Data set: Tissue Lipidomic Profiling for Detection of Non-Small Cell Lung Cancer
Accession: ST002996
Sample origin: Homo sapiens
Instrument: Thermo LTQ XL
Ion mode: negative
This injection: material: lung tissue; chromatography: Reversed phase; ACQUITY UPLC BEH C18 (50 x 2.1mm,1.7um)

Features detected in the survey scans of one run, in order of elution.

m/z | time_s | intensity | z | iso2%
181.051 | 385 | 1.4e5 | - | -
289.055 | 385 | 1.1e5 | - | -
200.893 | 385 | 9.4e4 | - | -
191.035 | 385 | 7.6e4 | - | -
159.019 | 385 | 6.9e4 | - | -
803.178 | 385 | 6.6e4 | - | -
237.041 | 385 | 6.4e4 | - | -
275.040 | 385 | 6.1e4 | - | -
203.057 | 385 | 5.5e4 | - | -
218.047 | 385 | 5.5e4 | - | -
848.592 | 385 | 4.6e4 | - | -
802.483 | 386 | 3.7e5 | 1 | -
147.019 | 386 | 1.7e5 | - | -
606.511 | 386 | 1.7e5 | 1 | -
803.500 | 386 | 1.0e5 | - | -
205.035 | 386 | 9.6e4 | - | -
199.062 | 386 | 8.9e4 | - | -
195.067 | 386 | 8.3e4 | - | -
206.046 | 386 | 6.4e4 | - | -
699.498 | 387 | 3.1e5 | 1 | -
131.035 | 387 | 2.0e5 | - | -
260.058 | 387 | 7.6e4 | - | -
176.046 | 387 | 7.6e4 | - | -
273.061 | 387 | 7.5e4 | - | -
157.040 | 387 | 7.3e4 | - | -
175.061 | 387 | 6.3e4 | - | -
177.040 | 387 | 5.5e4 | - | -
169.086 | 387 | 5.4e4 | - | -
164.034 | 387 | 4.9e4 | - | -
227.057 | 387 | 4.6e4 | - | -
764.548 | 388 | 2.9e5 | 1 | -
107.024 | 388 | 2.6e5 | - | -
812.551 | 388 | 2.4e5 | - | -
185.046 | 388 | 1.5e5 | - | -
459.060 | 388 | 1.4e5 | - | -
847.591 | 388 | 1.2e5 | - | -
532.926 | 388 | 9.4e4 | - | -
183.067 | 388 | 8.8e4 | - | -
118.991 | 388 | 8.6e4 | - | -
873.552 | 388 | 8.5e4 | - | -
